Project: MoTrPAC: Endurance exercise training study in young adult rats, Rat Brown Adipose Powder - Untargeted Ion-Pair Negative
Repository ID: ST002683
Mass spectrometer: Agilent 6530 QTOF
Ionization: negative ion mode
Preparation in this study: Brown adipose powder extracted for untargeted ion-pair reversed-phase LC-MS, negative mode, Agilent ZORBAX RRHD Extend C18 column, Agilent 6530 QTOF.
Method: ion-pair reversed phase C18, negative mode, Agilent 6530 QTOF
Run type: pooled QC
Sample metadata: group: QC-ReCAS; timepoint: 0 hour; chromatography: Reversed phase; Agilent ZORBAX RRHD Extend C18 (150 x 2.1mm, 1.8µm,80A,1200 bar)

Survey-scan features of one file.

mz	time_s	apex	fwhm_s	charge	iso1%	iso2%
200.056	145	1.7e3	10	-	-	-
131.916	145	1.7e3	17	-	-	-
541.128	146	7.0e3	9	1	26	41
470.056	146	6.8e3	22	1	26	55
114.934	146	6.1e3	14	-	-	-
605.159	146	5.0e3	11	-	-	-
453.193	146	4.7e3	9	-	-	-
402.159	146	4.5e3	9	-	-	-
215.065	146	4.0e3	7	-	-	-
517.042	146	3.2e3	5	-	-	-
499.068	146	3.0e3	11	-	-	-
394.072	146	2.9e3	25	-	-	-
554.127	146	2.9e3	13	-	-	-
523.058	146	2.8e3	11	-	-	-
631.220	146	2.6e3	8	-	-	-
687.163	146	2.5e3	14	-	-	-
512.080	146	2.4e3	13	-	-	-
681.144	146	2.3e3	11	-	-	-
449.977	146	2.1e3	26	-	-	-
572.098	146	2.1e3	10	-	-	-
563.165	146	2.0e3	5	-	-	-
758.239	146	2.0e3	7	-	-	-
555.235	146	2.0e3	6	-	-	-
615.004	146	1.9e3	14	-	-	-
514.073	146	1.8e3	8	-	-	-
617.205	146	1.8e3	6	-	-	-
763.148	146	1.7e3	11	-	-	-
619.113	146	1.7e3	8	-	-	-
521.055	146	1.7e3	7	-	-	-
574.092	146	1.7e3	7	-	-	-
458.102	147	4.7e3	24	-	-	-
115.921	147	4.0e3	15	-	-	-
617.113	147	3.3e3	11	-	-	-
472.125	147	3.2e3	10	-	-	-
705.136	147	2.9e3	11	-	-	-
576.104	147	2.7e3	6	-	-	-
467.047	147	2.5e3	24	-	-	-
643.174	147	2.4e3	7	-	-	-
781.121	147	2.4e3	12	-	-	-
303.044	147	1.8e3	9	-	-	-
534.085	148	6.2e3	18	-	-	-
546.040	148	5.2e3	18	-	-	-
478.142	148	4.3e3	11	-	-	-
634.063	148	3.4e3	25	-	-	-
345.992	148	3.1e3	13	-	-	-
540.105	148	2.6e3	26	-	-	-
616.086	148	2.6e3	7	-	-	-
548.038	148	2.3e3	19	-	-	-
467.950	148	2.3e3	18	-	-	-
646.023	148	2.1e3	18	-	-	-
560.146	148	2.0e3	11	-	-	-
712.042	148	1.7e3	7	-	-	-
628.044	149	4.4e3	19	-	-	-
407.067	149	3.9e3	9	-	-	-
416.017	149	2.9e3	10	-	-	-
710.046	149	2.7e3	16	-	-	-
488.049	149	2.7e3	8	-	-	-
588.028	149	2.7e3	16	-	-	-
494.073	149	2.6e3	18	-	-	-
385.946	149	2.3e3	16	-	-	-
464.984	149	2.2e3	10	-	-	-
652.054	149	2.1e3	13	-	-	-
570.056	149	2.1e3	17	-	-	-
490.096	149	2.0e3	12	-	-	-
631.048	149	1.8e3	13	-	-	-
792.050	149	1.8e3	25	-	-	-
487.132	150	5.5e3	11	1	27	-
111.020	150	3.2e3	14	-	-	-
630.039	150	2.5e3	19	-	-	-
692.069	150	2.2e3	8	-	-	-
531.980	150	2.1e3	18	-	-	-
429.050	150	2.0e3	7	-	-	-
441.007	151	5.6e3	10	1	27	55
423.032	151	5.4e3	8	-	-	-
516.988	151	2.8e3	9	-	-	-
458.928	151	2.4e3	11	-	-	-
382.982	151	2.4e3	13	-	-	-
631.955	151	1.9e3	14	-	-	-
458.967	151	1.8e3	7	-	-	-
401.051	152	6.8e3	10	-	-	-
505.033	152	4.3e3	7	-	-	-
620.998	152	3.7e3	16	-	-	-
523.005	152	3.1e3	8	-	-	-
483.053	152	2.6e3	10	-	-	-
347.046	152	2.3e3	9	-	-	-
249.978	152	2.1e3	31	-	-	-
738.955	152	2.0e3	14	-	-	-
658.940	153	3.0e3	17	1	43	61
412.933	153	2.6e3	17	-	-	-
494.937	153	2.5e3	18	-	-	-
662.990	153	2.0e3	16	-	-	-
774.922	153	1.9e3	8	-	-	-
455.995	153	1.8e3	30	-	-	-
517.974	153	1.8e3	5	-	-	-
291.989	154	3.4e3	21	-	-	-
614.925	154	2.3e3	13	1	46	-
223.020	154	2.3e3	14	-	-	-
622.972	154	1.9e3	14	-	-	-
644.985	154	1.8e3	11	-	-	-
545.013	155	4.9e3	15	-	-	-
